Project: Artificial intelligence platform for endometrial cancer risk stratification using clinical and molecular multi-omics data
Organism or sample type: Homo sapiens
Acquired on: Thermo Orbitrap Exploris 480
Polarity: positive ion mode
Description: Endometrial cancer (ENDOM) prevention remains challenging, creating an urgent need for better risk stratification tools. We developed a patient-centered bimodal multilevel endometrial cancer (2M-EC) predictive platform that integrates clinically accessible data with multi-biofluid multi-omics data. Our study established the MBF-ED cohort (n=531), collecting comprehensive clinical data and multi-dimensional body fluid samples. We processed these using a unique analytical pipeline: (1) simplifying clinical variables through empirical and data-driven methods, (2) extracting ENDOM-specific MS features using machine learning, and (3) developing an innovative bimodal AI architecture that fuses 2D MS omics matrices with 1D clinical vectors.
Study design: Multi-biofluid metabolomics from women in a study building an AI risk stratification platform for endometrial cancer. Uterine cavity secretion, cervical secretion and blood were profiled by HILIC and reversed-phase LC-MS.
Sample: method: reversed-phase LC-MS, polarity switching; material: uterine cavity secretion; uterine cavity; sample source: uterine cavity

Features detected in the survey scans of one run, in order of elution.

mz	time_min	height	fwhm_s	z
709.525	9.54	1.1e6	3	2
560.475	9.54	7.3e5	10	-
98.984	9.55	6.4e6	3	-
351.266	9.55	4.1e6	4	1
256.264	9.55	2.4e6	3	-
279.232	9.55	1.4e6	16	-
298.310	9.56	5.3e6	5	-
473.318	9.56	2.7e6	3	1
747.572	9.56	1.6e6	9	-
702.213	9.56	1.1e6	3	-
966.435	9.56	1.0e6	5	1
703.214	9.56	9.8e5	3	-
790.572	9.56	8.7e5	9	1
701.527	9.56	7.7e5	4	-
401.341	9.57	5.2e6	3	1
728.588	9.57	2.9e6	3	-
76.039	9.57	2.5e6	63	-
559.472	9.57	1.5e6	13	-
816.624	9.57	7.9e5	7	-
726.543	9.57	7.1e5	12	-
997.703	9.57	6.7e5	5	-
577.482	9.58	2.2e6	13	1
85.399	9.58	1.8e6	9	-
798.598	9.58	1.8e6	7	1
118.128	9.58	1.0e6	12	-
85.511	9.58	1.0e6	7	-
687.513	9.58	1.0e6	3	2
200.164	9.58	8.5e5	48	-
665.499	9.60	8.7e5	5	2
463.378	9.60	8.5e5	4	-
280.250	9.61	1.1e6	3	-
684.561	9.62	3.4e6	3	1
772.584	9.63	1.2e7	7	1
116.143	9.63	2.9e6	73	-
643.486	9.63	8.6e5	4	-
562.423	9.63	7.7e5	4	-
90.091	9.64	8.5e6	13	-
131.118	9.64	1.3e6	53	-
156.138	9.64	1.1e6	67	-
627.534	9.64	6.9e5	5	-
499.333	9.65	3.6e6	3	1
640.535	9.65	3.3e6	3	1
520.376	9.65	1.4e6	3	-
557.387	9.65	1.4e6	3	1
621.397	9.65	7.9e5	63	-
72.081	9.66	9.8e6	16	-
431.179	9.66	3.9e6	3	1
494.360	9.66	1.1e6	4	-
75.055	9.67	6.7e6	6	-
262.253	9.67	1.0e6	3	-
1002.766	9.67	1.0e6	3	1
358.277	9.68	4.4e6	13	-
288.269	9.68	3.9e6	4	1
596.509	9.68	2.6e6	3	1
510.451	9.68	8.0e5	7	-
341.305	9.69	2.8e6	6	1
820.599	9.69	2.6e6	31	-
117.110	9.71	6.0e6	20	-
90.067	9.71	5.8e6	9	-
90.179	9.71	3.1e6	9	-
583.324	9.71	2.3e6	5	1
832.582	9.71	1.9e6	13	1
958.739	9.71	1.2e6	3	-
848.556	9.71	1.2e6	9	1
927.714	9.71	1.0e6	7	1
90.290	9.71	8.5e5	10	-
566.499	9.71	8.3e5	3	-
868.653	9.72	2.4e6	7	1
564.438	9.72	2.3e6	7	1
491.443	9.72	1.6e6	3	-
132.132	9.72	1.3e6	15	-
118.117	9.72	1.2e6	20	-
954.724	9.72	8.5e5	8	1
132.147	9.72	6.5e5	14	-
526.314	9.73	3.2e6	5	1
552.483	9.73	1.7e6	3	-
821.603	9.73	1.2e6	16	-
818.603	9.73	9.8e5	13	1
75.055	9.74	5.8e6	5	-
102.133	9.74	1.7e6	7	-
310.311	9.74	1.7e6	3	-
103.095	9.74	1.5e6	59	-
972.734	9.74	1.2e6	7	1
429.315	9.75	4.1e6	4	1
630.618	9.75	1.9e6	7	1
914.713	9.75	1.8e6	3	1
538.423	9.75	1.1e6	7	-
102.123	9.76	2.1e6	5	-
624.541	9.77	9.4e5	3	-
577.370	9.77	8.0e5	23	-
493.349	9.78	5.3e6	4	1
509.324	9.78	3.4e6	3	1
102.123	9.78	2.3e6	6	-
590.454	9.78	2.2e6	6	1
374.341	9.78	1.8e6	3	1
756.552	9.78	6.8e5	25	-
870.688	9.79	2.4e6	3	1
776.232	9.79	9.7e5	3	-
777.231	9.79	8.7e5	3	-
605.550	9.79	8.2e5	8	1
